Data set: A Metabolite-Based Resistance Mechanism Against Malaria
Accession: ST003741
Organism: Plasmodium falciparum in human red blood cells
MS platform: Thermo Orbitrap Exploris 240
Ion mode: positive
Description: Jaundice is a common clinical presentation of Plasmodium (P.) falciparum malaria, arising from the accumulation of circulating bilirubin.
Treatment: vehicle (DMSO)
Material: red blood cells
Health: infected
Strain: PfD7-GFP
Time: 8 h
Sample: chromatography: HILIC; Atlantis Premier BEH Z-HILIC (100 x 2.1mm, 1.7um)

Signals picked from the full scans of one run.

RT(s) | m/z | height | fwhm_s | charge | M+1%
2 | 616.1752 | 2.2e5 | 3 | 1 | 36
3 | 328.9147 | 3.4e5 | 4 | - | -
3 | 287.8883 | 3.2e5 | 3 | - | -
3 | 89.5065 | 2.7e5 | 4 | - | -
3 | 138.9950 | 1.6e5 | 4 | - | -
3 | 115.1227 | 1.3e5 | 3 | - | -
3 | 154.9900 | 7.9e4 | 4 | - | -
3 | 110.0198 | 3.6e5 | 4 | - | -
3 | 159.9688 | 3.5e5 | 4 | - | -
3 | 181.9879 | 3.2e5 | 5 | 1 | 14
3 | 139.9630 | 1.1e5 | 4 | - | -
3 | 98.5118 | 1.1e5 | 4 | - | -
3 | 140.9614 | 9.5e4 | 5 | - | -
6 | 194.1171 | 1.8e5 | 13 | - | -
9 | 393.3383 | 1.0e5 | 39 | 1 | 26
42 | 702.2119 | 8.4e4 | 5 | - | -
43 | 647.4574 | 4.5e5 | 5 | 1 | 46
43 | 680.4788 | 2.0e5 | 9 | 1 | 38
43 | 554.1748 | 1.4e5 | 5 | 1 | 42
43 | 628.1934 | 1.3e5 | 5 | 1 | 52
43 | 663.4523 | 1.2e5 | 8 | - | -
43 | 750.4055 | 7.1e4 | 5 | 1 | 56
44 | 637.4672 | 1.5e5 | 5 | 2 | 72
44 | 593.4407 | 1.3e5 | 5 | 2 | 85
44 | 681.4927 | 1.3e5 | 5 | 2 | 79
44 | 645.4644 | 1.2e5 | 4 | 2 | 57
44 | 703.5061 | 1.2e5 | 5 | 2 | 79
44 | 579.4254 | 1.0e5 | 5 | 2 | 74
44 | 448.2897 | 1.0e5 | 5 | - | -
44 | 557.4123 | 9.9e4 | 5 | 2 | 70
44 | 747.5323 | 8.8e4 | 5 | 2 | 72
44 | 725.5191 | 8.6e4 | 5 | 2 | 85
44 | 549.4149 | 8.3e4 | 5 | - | -
44 | 513.3862 | 8.1e4 | 5 | - | -
44 | 403.2318 | 7.3e4 | 5 | - | -
44 | 492.3630 | 6.7e4 | 4 | - | -
45 | 336.3103 | 5.1e5 | 5 | 1 | 24
45 | 333.2993 | 4.4e5 | 5 | 1 | 18
45 | 378.3571 | 3.1e5 | 5 | 1 | 25
45 | 424.3625 | 2.7e5 | 6 | 1 | 20
45 | 394.3521 | 2.4e5 | 6 | 1 | 22
45 | 468.3885 | 2.2e5 | 6 | 1 | 29
45 | 319.2837 | 1.7e5 | 5 | - | -
45 | 659.4803 | 1.7e5 | 5 | 2 | 77
45 | 512.4147 | 1.6e5 | 10 | - | -
45 | 623.4514 | 1.5e5 | 5 | - | -
45 | 556.4405 | 1.5e5 | 6 | - | -
45 | 615.4537 | 1.5e5 | 5 | 2 | 68
45 | 601.4387 | 1.3e5 | 5 | 2 | 65
45 | 664.4588 | 1.1e5 | 8 | - | -
45 | 305.2680 | 1.1e5 | 6 | - | -
45 | 535.3991 | 1.0e5 | 5 | 2 | 66
45 | 689.4904 | 1.0e5 | 5 | 2 | 58
45 | 667.4777 | 1.0e5 | 5 | 2 | 62
45 | 289.2732 | 9.8e4 | 4 | - | -
45 | 485.3543 | 9.7e4 | 5 | - | -
45 | 571.4279 | 8.9e4 | 6 | 2 | 75
45 | 325.2005 | 8.7e4 | 5 | - | -
45 | 514.3756 | 8.5e4 | 6 | - | -
45 | 600.4669 | 8.4e4 | 11 | - | -
45 | 644.4929 | 7.8e4 | 5 | 1 | 57
45 | 306.2998 | 7.8e4 | 4 | - | -
45 | 688.5191 | 7.3e4 | 5 | - | -
45 | 732.5456 | 7.1e4 | 5 | - | -
45 | 711.5032 | 7.0e4 | 5 | 2 | 66
45 | 499.2603 | 6.8e4 | 6 | - | -
45 | 614.4825 | 6.7e4 | 9 | - | -
46 | 485.2684 | 4.3e5 | 6 | - | -
46 | 446.2527 | 2.8e5 | 6 | 1 | 42
46 | 308.2790 | 2.8e5 | 5 | - | -
46 | 438.3781 | 2.3e5 | 8 | 1 | 27
46 | 457.2375 | 2.0e5 | 6 | - | -
46 | 380.3364 | 1.7e5 | 10 | - | -
46 | 458.2526 | 1.6e5 | 6 | - | -
46 | 378.2115 | 1.6e5 | 5 | - | -
46 | 291.2525 | 1.5e5 | 5 | - | -
46 | 558.4197 | 1.4e5 | 5 | - | -
46 | 322.2946 | 1.4e5 | 6 | - | -
46 | 364.3415 | 1.3e5 | 7 | - | -
46 | 504.2937 | 1.1e5 | 6 | - | -
46 | 503.2793 | 1.0e5 | 6 | - | -
46 | 620.4353 | 9.8e4 | 5 | - | -
46 | 343.3313 | 9.7e4 | 6 | - | -
46 | 708.4888 | 9.5e4 | 6 | - | -
46 | 343.1282 | 8.3e4 | 5 | - | -
46 | 678.1816 | 8.0e4 | 6 | - | -
46 | 485.2442 | 7.6e4 | 5 | - | -
46 | 560.2843 | 7.4e4 | 6 | - | -
46 | 440.2109 | 7.3e4 | 5 | - | -
46 | 115.0678 | 7.2e4 | 4 | - | -
47 | 280.2630 | 6.0e5 | 6 | 1 | 23
47 | 329.1490 | 5.4e5 | 5 | 1 | 19
47 | 846.4404 | 4.9e5 | 4 | 1 | 53
47 | 277.2004 | 4.5e5 | 5 | - | -
47 | 171.1376 | 4.1e5 | 5 | - | -
47 | 119.0833 | 3.9e5 | 6 | - | -
47 | 504.2750 | 3.7e5 | 6 | 1 | 27
47 | 119.0852 | 3.7e5 | 6 | - | -
47 | 322.2581 | 3.1e5 | 5 | - | -
47 | 500.3784 | 2.9e5 | 6 | 1 | 25
